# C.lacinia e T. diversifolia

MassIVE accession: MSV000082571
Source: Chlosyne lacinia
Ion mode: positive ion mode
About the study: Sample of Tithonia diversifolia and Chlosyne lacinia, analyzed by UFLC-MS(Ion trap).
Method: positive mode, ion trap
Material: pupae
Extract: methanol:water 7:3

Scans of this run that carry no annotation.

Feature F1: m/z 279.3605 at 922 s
149.125; 626
201.187; 105
205.166; 517
219.137; 999

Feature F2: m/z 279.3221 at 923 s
149.094; 999
173.148; 63
201.155; 75
205.145; 287
219.110; 871

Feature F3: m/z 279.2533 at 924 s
149.130; 812
154.117; 46
201.115; 96
205.152; 226
219.147; 999
235.273; 60
261.115; 51

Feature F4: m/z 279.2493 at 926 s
149.129; 576
201.143; 158
205.172; 225
206.117; 82
219.128; 999
260.300; 86

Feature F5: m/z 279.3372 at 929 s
149.162; 509
150.195; 125
163.181; 69
166.982; 80
201.158; 90
205.170; 492
215.117; 51
219.110; 999
223.166; 61
243.054; 41

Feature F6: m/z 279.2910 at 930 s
149.117; 438
187.148; 47
201.085; 100
205.125; 290
219.160; 999

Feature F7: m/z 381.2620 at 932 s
142.179; 60
143.143; 65
145.170; 77
149.183; 76
161.157; 105
163.210; 68
169.152; 154
173.224; 117
181.234; 263
187.175; 273
189.151; 59
197.142; 406
199.178; 264
201.168; 147
203.177; 135
205.133; 60
215.222; 710
221.161; 74
223.117; 67
225.149; 320
229.165; 78
233.191; 261
243.199; 765
247.219; 186
257.162; 64
261.191; 999
275.221; 282
363.268; 65

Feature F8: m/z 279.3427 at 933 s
149.087; 893
190.211; 44
191.183; 44
201.120; 203
205.145; 492
209.179; 45
219.145; 999
261.250; 41

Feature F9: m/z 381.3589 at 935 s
153.054; 42
154.034; 41
163.147; 192
175.192; 43
179.133; 139
181.164; 133
187.175; 91
197.133; 322
199.164; 168
200.140; 105
201.203; 277
215.158; 868
225.171; 363
233.162; 138
243.179; 999
253.273; 59
257.031; 94
261.162; 684
275.216; 187
279.268; 126
293.227; 78
303.742; 47

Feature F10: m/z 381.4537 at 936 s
135.156; 113
149.171; 67
155.171; 112
159.081; 63
161.196; 154
163.163; 117
173.143; 240
181.201; 569
182.117; 70
184.194; 198
187.157; 133
197.162; 300
198.179; 52
199.240; 150
201.096; 166
203.119; 117
215.182; 605
225.194; 418
233.172; 102
243.203; 999
247.245; 121
257.307; 53
261.209; 993
275.157; 301
279.206; 120
281.324; 113
293.250; 309
365.336; 70

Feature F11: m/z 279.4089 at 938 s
149.105; 405
201.110; 186
205.208; 128
219.128; 999

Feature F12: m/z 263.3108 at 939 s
133.176; 689
167.179; 51
175.155; 202
180.211; 102
189.179; 150
203.242; 101
205.179; 47
215.922; 136
216.194; 289
217.242; 176
219.224; 195
221.194; 197
244.192; 91
245.309; 999

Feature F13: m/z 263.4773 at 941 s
105.117; 267
125.148; 164
147.193; 587
165.211; 352
189.221; 999
191.148; 257
215.242; 238
217.242; 332
227.210; 200
235.211; 411
258.305; 419

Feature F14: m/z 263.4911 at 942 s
137.179; 59
165.025; 174
167.179; 144
175.215; 999
177.195; 259
193.215; 313
221.280; 181
231.242; 135

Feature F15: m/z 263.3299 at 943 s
99.133; 45
131.148; 45
134.904; 124
161.157; 499
174.149; 68
177.184; 215
189.180; 52
244.179; 98
245.262; 999

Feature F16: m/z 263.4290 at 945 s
149.173; 999
189.205; 197
203.187; 91

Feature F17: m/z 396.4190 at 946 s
263.322; 102
299.325; 999
316.337; 136

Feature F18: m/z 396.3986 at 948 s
281.354; 206
299.354; 999

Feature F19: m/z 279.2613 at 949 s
149.126; 684
191.108; 63
201.155; 256
205.048; 460
219.138; 999
223.055; 50

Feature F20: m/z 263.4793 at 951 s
151.182; 283
153.198; 135
165.213; 232
191.085; 62
199.242; 295
207.260; 373
217.251; 413
219.210; 134
245.291; 999

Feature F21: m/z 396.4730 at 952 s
263.294; 113
281.347; 180
299.323; 999
316.362; 169

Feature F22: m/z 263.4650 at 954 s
83.116; 60
109.086; 40
120.959; 55
133.153; 350
149.191; 999
163.177; 704
203.251; 114
217.218; 126
221.179; 256
245.110; 290

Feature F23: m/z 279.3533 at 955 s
149.087; 548
201.106; 127
205.020; 184
205.212; 111
219.159; 999
261.192; 80

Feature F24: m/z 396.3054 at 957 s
263.329; 88
281.347; 232
299.345; 999
316.351; 251

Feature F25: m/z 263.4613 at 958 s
104.085; 128
147.191; 999
151.179; 145
175.224; 425
177.200; 627
193.210; 51
202.086; 106
203.209; 196
215.274; 132
217.273; 57
227.128; 172

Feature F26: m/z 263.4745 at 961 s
123.026; 299
134.929; 146
137.183; 245
159.179; 129
161.166; 482
175.228; 438
189.139; 42
205.054; 67
207.241; 65
216.085; 59
235.273; 188
235.992; 139
245.294; 999

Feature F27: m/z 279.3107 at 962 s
149.084; 442
183.150; 47
200.898; 56
205.052; 105
219.143; 999
263.273; 57

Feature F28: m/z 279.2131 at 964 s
149.130; 450
167.094; 52
201.129; 81
205.154; 232
219.144; 999

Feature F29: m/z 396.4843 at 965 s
281.350; 181
299.327; 999
316.325; 120

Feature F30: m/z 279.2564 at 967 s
149.130; 785
201.087; 235
205.132; 312
215.148; 46
219.154; 999
246.304; 52

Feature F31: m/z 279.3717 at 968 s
149.080; 694
201.158; 178
205.109; 317
215.242; 42
219.113; 999

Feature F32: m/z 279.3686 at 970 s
149.120; 925
197.148; 54
201.164; 155
205.140; 413
219.128; 999
261.242; 80

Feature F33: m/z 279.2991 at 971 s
149.092; 862
201.109; 157
205.103; 133
219.141; 999
223.232; 60

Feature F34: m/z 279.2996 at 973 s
149.114; 770
201.115; 189
205.131; 272
219.127; 999
261.264; 95

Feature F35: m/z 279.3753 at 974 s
149.118; 999
167.054; 42
191.056; 73
201.070; 104
205.162; 381
219.135; 816

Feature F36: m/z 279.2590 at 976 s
149.090; 999
167.100; 51
200.958; 44
205.182; 381
219.129; 714

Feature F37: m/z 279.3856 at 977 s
149.146; 335
201.128; 42
205.127; 195
219.132; 999

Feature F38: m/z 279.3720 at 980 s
149.131; 911
173.023; 41
201.081; 126
205.158; 309
219.158; 999
233.067; 75
261.211; 58

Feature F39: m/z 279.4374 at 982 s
149.152; 981
201.146; 106
205.121; 265
219.129; 999

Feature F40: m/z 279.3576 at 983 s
149.145; 788
201.108; 249
201.837; 44
204.805; 44
205.145; 462
217.180; 63
219.103; 999
261.196; 138

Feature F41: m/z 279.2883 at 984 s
149.113; 999
201.010; 132
204.175; 125
205.139; 394
219.140; 837
222.085; 56
243.304; 56

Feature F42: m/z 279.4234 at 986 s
149.099; 624
201.076; 88
205.170; 263
219.113; 999
233.266; 49
240.805; 47

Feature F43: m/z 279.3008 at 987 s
149.112; 572
201.120; 124
205.118; 328
219.148; 999

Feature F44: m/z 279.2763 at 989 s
149.118; 316
201.146; 75
205.163; 130
219.144; 999
243.242; 46
264.242; 42

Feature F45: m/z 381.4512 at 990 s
147.170; 69
149.176; 56
159.184; 58
165.081; 40
169.075; 101
173.144; 77
175.227; 125
179.171; 123
182.180; 40
183.072; 64
187.188; 84
197.196; 222
199.191; 256
201.131; 254
203.131; 86
215.210; 594
217.159; 107
225.135; 256
233.218; 125
243.153; 896
257.211; 78
261.193; 999
275.204; 350
279.194; 147
293.245; 111

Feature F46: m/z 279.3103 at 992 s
149.110; 930
187.148; 55
195.242; 41
201.103; 79
204.826; 75
205.146; 285
207.117; 42
219.089; 999

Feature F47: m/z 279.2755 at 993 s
149.130; 513
201.135; 120
205.144; 207
219.147; 999

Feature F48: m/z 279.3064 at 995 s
149.139; 491
191.056; 53
201.118; 119
205.086; 425
206.211; 57
219.134; 999
251.273; 43

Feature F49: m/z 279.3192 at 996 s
149.142; 848
201.099; 249
205.130; 253
214.992; 51
219.103; 999
261.263; 73

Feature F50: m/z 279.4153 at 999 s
149.112; 586
197.242; 41
201.102; 214
205.056; 205
219.139; 999
243.148; 43
261.117; 53

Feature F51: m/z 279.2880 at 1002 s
149.110; 771
167.073; 57
191.145; 64
201.198; 62
205.070; 329
205.207; 43
219.138; 999
233.148; 52
